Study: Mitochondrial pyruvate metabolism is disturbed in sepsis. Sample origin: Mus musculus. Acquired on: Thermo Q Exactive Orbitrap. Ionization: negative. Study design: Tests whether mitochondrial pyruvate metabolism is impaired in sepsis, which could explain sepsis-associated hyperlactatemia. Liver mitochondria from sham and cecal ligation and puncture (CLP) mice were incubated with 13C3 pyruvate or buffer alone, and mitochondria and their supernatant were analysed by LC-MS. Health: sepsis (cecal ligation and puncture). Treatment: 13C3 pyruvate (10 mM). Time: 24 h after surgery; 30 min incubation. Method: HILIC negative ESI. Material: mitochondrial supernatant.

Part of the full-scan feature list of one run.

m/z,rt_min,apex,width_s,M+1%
208.950,0.78,6.7e6,3,-
238.968,0.78,6.4e6,3,-
174.954,0.78,1.9e6,12,-
193.962,0.78,1.2e6,2,-
116.927,0.78,4.0e5,9,-
233.867,0.79,7.1e6,5,-
177.968,0.79,5.4e6,12,-
232.869,0.79,4.0e6,5,-
220.960,0.79,2.6e6,12,6
101.061,0.79,7.0e5,26,-
271.939,0.81,3.5e6,13,-
125.024,0.81,1.1e6,16,-
157.016,0.84,4.2e5,5,-
161.046,0.86,4.1e6,50,-
257.924,0.86,5.1e5,11,-
223.082,0.86,3.1e5,43,-
147.030,0.86,3.1e5,4,-
149.045,0.86,3.0e5,49,-
71.014,0.87,5.5e5,48,-
115.921,0.93,9.5e6,3,-
303.960,1.00,1.3e6,31,9
302.962,1.00,6.9e5,8,-
112.986,1.00,6.2e5,33,-
317.975,1.01,9.6e6,25,8
316.977,1.01,5.0e6,28,9
385.962,1.01,7.4e5,11,-
435.946,1.01,3.9e5,21,-
207.051,1.01,3.8e5,49,-
127.001,1.02,8.2e6,5,-
184.136,1.02,2.2e6,3,-
198.931,1.02,4.5e5,10,-
290.952,1.02,3.0e5,26,-
400.976,1.03,9.4e5,10,-
467.967,1.03,7.4e5,9,-
384.965,1.03,4.9e5,10,-
399.978,1.04,4.1e6,10,10
481.982,1.04,3.0e6,7,9
398.981,1.04,2.6e6,10,-
480.984,1.04,1.6e6,8,-
563.986,1.05,8.4e5,7,25
297.025,1.05,5.3e5,18,-
482.979,1.05,5.1e5,8,-
116.972,1.05,4.3e5,10,-
358.993,1.05,3.7e5,7,-
466.969,1.05,3.6e5,9,-
276.991,1.05,3.2e5,8,-
387.024,1.05,9.0e6,6,12
469.029,1.05,4.0e6,5,13
291.006,1.05,2.6e6,8,7
373.009,1.05,2.1e6,6,10
551.032,1.05,1.8e6,5,19
209.004,1.05,1.5e6,8,6
455.013,1.05,1.0e6,6,16
633.035,1.05,8.6e5,5,17
715.037,1.05,7.1e5,5,20
537.016,1.05,7.0e5,5,15
562.988,1.05,6.2e5,7,-
127.997,1.05,5.9e5,9,-
619.020,1.05,4.5e5,5,-
169.048,1.05,4.2e5,9,-
644.991,1.05,3.6e5,6,-
701.022,1.05,3.0e5,5,-
127.001,1.06,7.6e6,8,4
645.988,1.06,4.0e5,6,34
147.030,1.06,3.5e5,13,-
180.088,1.07,6.3e6,9,7
348.141,1.07,6.8e5,6,-
430.145,1.07,3.9e5,6,-
266.139,1.08,1.6e6,8,8
183.130,1.09,4.9e5,12,-
140.121,1.09,4.6e5,11,-
166.072,1.09,3.8e5,10,-
463.011,1.09,3.7e5,5,-
299.005,1.10,1.4e6,8,8
381.007,1.10,6.0e5,6,13
237.005,1.10,5.1e5,15,-
184.136,1.11,4.0e6,8,-
115.921,1.13,9.1e6,4,-
217.002,1.14,4.8e6,29,7
202.987,1.18,4.7e5,29,-
233.867,1.20,5.4e5,27,-
115.921,1.23,9.1e6,12,-
113.024,1.23,2.3e6,50,6
119.035,1.23,1.5e6,48,-
131.035,1.23,1.5e6,50,-
156.945,1.23,5.3e5,24,-
147.030,1.23,3.3e5,4,-
232.869,1.23,3.1e5,27,-
158.939,1.24,9.8e6,9,-
235.978,1.24,1.2e6,38,-
99.009,1.24,1.2e6,14,-
159.939,1.24,1.1e6,24,8
158.939,1.30,8.6e6,4,-
184.136,1.31,1.7e6,4,-
122.025,1.31,1.5e6,49,-
94.030,1.31,1.3e6,48,-
147.030,1.32,3.2e5,28,-
314.977,1.33,4.7e5,30,-
158.939,1.36,1.0e7,5,2
232.975,1.36,4.3e6,23,6
249.977,1.36,2.4e6,28,-
221.957,1.36,2.1e6,28,-
177.968,1.36,1.7e6,22,-
207.967,1.36,1.0e6,29,-
201.025,1.36,8.0e5,29,15
291.988,1.36,6.3e5,28,-
201.957,1.36,6.1e5,24,-
353.941,1.36,5.4e5,26,-
222.955,1.36,3.5e5,28,-
268.941,1.36,3.1e5,21,-
174.954,1.37,5.7e5,27,-
263.993,1.37,3.0e5,28,-
115.921,1.40,7.5e6,7,-
211.929,1.41,5.9e5,27,-
220.960,1.45,9.3e5,28,-
302.232,1.47,3.4e5,46,-
155.002,1.48,2.4e6,48,-
271.939,1.49,1.8e6,27,5
369.923,1.51,5.0e5,27,-
172.958,1.51,3.7e5,5,-
186.100,1.53,6.7e6,4,8
246.120,1.53,3.9e6,4,9
222.076,1.53,1.4e6,4,-
232.105,1.53,1.3e6,4,7
124.066,1.53,1.1e6,4,-
185.094,1.53,9.5e5,4,-
177.965,1.53,6.7e5,4,-
249.095,1.53,6.1e5,4,-
117.049,1.53,5.1e5,4,-
303.037,1.53,4.6e5,4,-
167.083,1.53,4.5e5,4,-
328.123,1.53,4.1e5,4,-
89.926,1.53,3.5e5,6,-
245.114,1.53,3.1e5,4,-
93.049,1.53,3.0e5,4,-
224.073,1.54,4.9e5,4,-
92.043,1.54,3.1e5,4,-
370.921,1.56,5.6e5,27,-
411.934,1.56,4.1e5,27,-
469.117,1.58,5.1e5,3,-
540.050,1.58,4.2e5,3,-
75.916,1.58,4.1e5,2,-
483.132,1.58,4.5e6,3,17
457.049,1.58,2.4e6,11,-
75.916,1.58,1.3e6,2,-
398.025,1.58,7.8e5,10,12
423.110,1.58,6.6e5,4,20
519.066,1.58,4.2e5,3,-
431.023,1.58,3.9e5,13,-
397.027,1.58,3.9e5,5,-
825.247,1.59,4.6e5,7,-
429.124,1.60,2.3e6,7,-
765.226,1.60,2.3e6,7,31
445.155,1.60,1.3e6,7,22
464.140,1.60,7.7e5,5,24
441.124,1.60,6.0e5,8,-
445.119,1.60,4.9e5,7,-
435.090,1.60,4.3e5,6,-
377.084,1.61,8.3e6,7,13
417.123,1.61,5.1e6,5,16
740.141,1.61,3.9e6,7,30
76.028,1.61,3.1e6,3,-
433.119,1.61,2.6e6,5,15
415.108,1.61,1.9e6,5,17
76.027,1.61,1.9e6,3,-
719.200,1.61,1.8e6,5,22
729.229,1.61,1.3e6,5,32
431.139,1.61,1.2e6,6,-
89.024,1.61,1.1e6,5,-
388.108,1.61,9.0e5,7,14
82.586,1.61,6.5e5,3,-
500.234,1.61,5.7e5,13,31
736.135,1.61,5.5e5,5,25
684.197,1.61,5.4e5,3,-
89.023,1.61,5.1e5,5,-
100.284,1.61,4.6e5,6,-
681.208,1.61,4.2e5,3,-
463.129,1.61,4.1e5,5,-
170.809,1.61,3.6e5,3,-
384.113,1.61,3.4e5,5,-
82.585,1.61,3.1e5,3,-
75.916,1.62,1.1e7,5,-
432.134,1.62,1.3e6,6,-
443.139,1.62,8.6e5,7,18
75.916,1.63,6.7e6,5,-
459.043,1.63,5.0e6,10,13
739.143,1.63,2.3e6,7,-
439.084,1.63,3.8e5,16,-
742.145,1.64,4.2e5,7,-
430.127,1.64,4.0e5,7,-
458.046,1.65,3.9e6,11,-
455.100,1.65,3.2e5,11,-
100.934,1.66,2.2e6,2,-
517.071,1.66,1.3e6,11,10
401.143,1.66,1.1e6,10,-
221.957,1.67,5.4e5,3,-
156.012,1.69,2.5e6,282,-
186.100,1.69,1.3e6,10,8
246.120,1.69,7.7e5,8,-
130.944,1.70,7.5e6,3,-
892.293,1.70,2.1e6,9,36
341.119,1.70,6.6e5,5,-
395.171,1.71,9.6e5,9,16
79.957,1.71,3.1e5,3,-
234.975,1.72,9.2e6,4,-
116.921,1.72,2.1e6,14,8
132.923,1.72,1.9e6,14,-
113.926,1.72,1.0e6,14,-
471.065,1.72,8.0e5,10,16
221.957,1.72,6.5e5,3,-
100.934,1.73,5.9e6,12,-
99.926,1.73,1.7e6,16,-
101.934,1.73,6.0e5,13,-
128.950,1.73,4.5e5,12,-
98.939,1.73,3.1e5,10,-
302.232,1.74,2.8e6,4,17
117.919,1.74,5.6e5,11,-
644.349,1.74,3.3e5,5,31
99.009,1.75,1.2e6,177,-
131.944,1.75,1.0e6,12,-
71.014,1.75,5.1e5,13,-
159.939,1.75,5.0e5,17,-
208.059,1.75,4.5e5,6,-
147.030,1.75,3.3e5,4,-
116.928,1.78,9.0e6,9,-
158.119,1.78,2.6e6,20,10
160.935,1.78,8.3e5,13,-
153.056,1.78,4.6e5,30,-
141.017,1.80,8.1e6,7,-
209.068,1.80,4.9e6,13,3
174.113,1.80,5.3e5,19,-
79.957,1.80,5.0e5,6,-
307.989,1.81,8.4e5,12,11
290.067,1.82,8.0e5,11,12
89.024,1.83,1.4e6,12,-
236.971,1.87,9.1e6,8,-
161.045,1.88,3.5e6,27,-
101.024,1.88,3.0e6,343,-
113.024,1.88,2.3e6,190,6
119.035,1.88,2.2e6,39,-
385.023,1.88,4.4e5,15,-
384.025,1.88,3.6e5,13,-
115.921,1.91,9.4e6,5,-
116.929,1.91,8.3e6,2,-
263.993,1.93,3.5e5,24,-
235.978,1.94,9.6e5,2,-
116.929,1.97,8.3e6,4,-
191.984,1.97,4.6e5,92,-
147.030,1.97,3.1e5,68,-
116.929,1.99,8.9e6,3,-
236.976,1.99,2.8e6,101,19
177.968,1.99,2.3e6,216,4
249.977,1.99,1.7e6,72,-
411.934,1.99,1.1e6,45,-
232.975,1.99,1.1e6,58,7
370.921,1.99,9.8e5,53,-
291.988,1.99,9.4e5,41,-
369.923,1.99,7.7e5,62,-
412.932,1.99,7.2e5,51,-
410.936,1.99,6.1e5,45,-
240.968,1.99,5.0e5,102,-
448.899,1.99,4.9e5,61,-
447.901,1.99,4.7e5,71,-
413.930,1.99,4.1e5,37,-
233.867,1.99,3.6e5,81,-
141.017,2.05,9.2e6,16,-
236.971,2.08,1.1e7,142,-
116.929,2.13,9.2e6,8,-
116.929,2.24,9.5e6,4,-
161.045,2.24,3.1e6,29,-
116.928,2.27,9.7e6,4,-
207.967,2.27,5.4e5,66,-
119.035,2.32,1.5e6,6,-
116.929,2.33,1.0e7,6,-
141.017,2.33,8.8e6,5,-
155.002,2.33,3.1e6,40,-
116.928,2.44,8.7e6,7,-
116.929,2.46,8.4e6,4,-
119.035,2.46,1.5e6,4,-
141.017,2.51,8.0e6,9,-
116.928,2.56,9.8e6,9,-
141.017,2.56,8.7e6,4,-
115.921,2.57,5.0e6,7,-
155.002,2.66,3.1e6,15,-
115.921,2.67,4.8e6,18,-
116.928,2.69,8.1e6,5,-
141.017,2.70,9.0e6,11,-
155.002,2.71,3.1e6,18,-
119.035,2.82,1.5e6,4,-
141.017,2.87,8.7e6,8,-
119.035,2.88,1.9e6,11,-
116.928,2.90,7.9e6,3,-
115.921,2.91,4.5e6,6,-
235.978,2.96,8.4e5,3,-
141.017,2.97,9.0e6,13,-
161.045,2.97,2.7e6,30,-
115.921,3.00,4.9e6,20,-
119.035,3.07,1.6e6,4,-
119.035,3.11,2.0e6,6,-
141.019,3.13,3.0e5,4,-
119.035,3.20,1.7e6,4,-
116.929,3.27,8.2e6,4,-
119.035,3.27,1.5e6,3,-
119.035,3.33,1.7e6,3,-
119.035,3.37,1.7e6,8,-
141.017,3.39,8.8e6,2,-
115.921,3.40,4.3e6,17,-
141.017,3.41,9.6e6,22,-
116.928,3.41,8.5e6,7,-
119.035,3.50,1.7e6,4,-
119.035,3.60,1.9e6,4,-
141.017,3.68,9.8e6,2,-
115.921,3.69,4.4e6,18,-
119.035,3.73,1.9e6,10,-
116.929,3.76,9.0e6,23,-
116.929,3.81,8.1e6,3,-
155.002,3.96,3.7e6,59,-
161.046,3.96,2.9e6,80,-
119.035,3.97,2.2e6,7,-
116.929,3.98,7.4e6,4,-
116.929,4.01,9.8e6,11,-
115.921,4.01,4.2e6,27,-
119.035,4.02,2.1e6,20,-
116.929,4.11,9.4e6,8,-
116.929,4.22,9.2e6,9,-
116.929,4.27,9.1e6,2,-
99.009,4.28,8.7e5,2,-
116.929,4.30,9.6e6,4,-
99.009,4.32,8.4e5,4,-
116.928,4.36,9.8e6,5,-
155.002,4.39,3.9e6,31,-
99.009,4.39,9.2e5,8,-
116.929,4.42,8.9e6,3,-
119.035,4.44,2.2e6,11,-
99.009,4.53,8.9e5,5,-
116.929,4.56,1.1e7,9,-
115.921,4.60,3.7e6,16,-
116.929,4.61,1.1e7,5,-
99.009,4.66,9.6e5,21,-
119.035,4.69,2.4e6,42,-
208.059,4.81,3.0e5,5,-
79.957,4.82,3.6e5,22,-
208.059,4.87,4.3e5,4,-
79.957,4.94,9.2e5,8,-
208.059,4.94,6.2e5,8,-
209.062,4.98,3.7e5,32,-
290.067,4.99,2.3e6,40,-
307.989,4.99,1.0e6,22,-
208.070,4.99,7.4e5,35,-
211.064,4.99,4.0e5,29,-
385.023,5.00,5.7e5,23,-
208.071,5.00,3.0e5,29,-
384.025,5.01,6.9e5,25,-
417.136,5.02,7.8e5,15,-
439.118,5.03,3.5e5,19,-
79.957,5.04,1.2e6,22,-
276.051,5.05,5.0e5,39,-
116.929,5.07,1.0e7,4,-
209.064,5.07,7.6e5,38,-
382.028,5.08,4.0e5,38,-
304.051,5.08,3.5e5,38,-
113.024,5.11,1.9e6,33,-
155.002,5.16,4.3e6,4,-
208.060,5.20,5.3e5,19,-
119.035,5.27,2.2e6,8,-
113.024,5.40,1.9e6,3,-
208.060,5.48,3.1e5,8,-
119.035,5.49,2.0e6,30,-
113.024,5.49,1.8e6,14,-
155.002,5.57,5.2e6,25,-
155.002,5.81,5.2e6,19,-
194.906,5.97,9.2e5,59,-
113.024,6.02,2.0e6,31,-
176.093,6.02,3.2e5,325,-
159.894,6.02,3.0e5,42,-
156.103,6.12,5.0e6,120,-
157.106,6.17,4.4e5,208,-
155.002,6.23,5.6e6,21,-
158.119,6.26,9.5e6,6,9
240.121,6.26,7.7e5,6,-
334.079,6.26,5.8e5,6,-
217.002,6.27,5.6e6,52,-
335.077,6.27,1.1e6,6,14
174.954,6.27,1.0e6,126,-
115.921,6.34,3.5e6,100,-
221.957,6.34,2.8e6,126,-
75.009,6.34,1.8e6,291,-
113.024,6.37,1.9e6,12,-
222.955,6.37,6.1e5,111,-
155.002,6.38,6.6e6,14,-
220.960,6.41,1.6e6,119,-
271.939,6.43,5.1e6,21,-
208.950,6.43,4.1e6,23,-
176.950,6.45,4.0e5,113,-
448.899,6.46,5.5e5,93,-
410.936,6.46,3.8e5,156,-
353.941,6.47,9.6e5,128,-
447.901,6.47,6.1e5,87,-
116.927,6.48,5.8e5,3,-
370.921,6.48,4.5e5,94,-
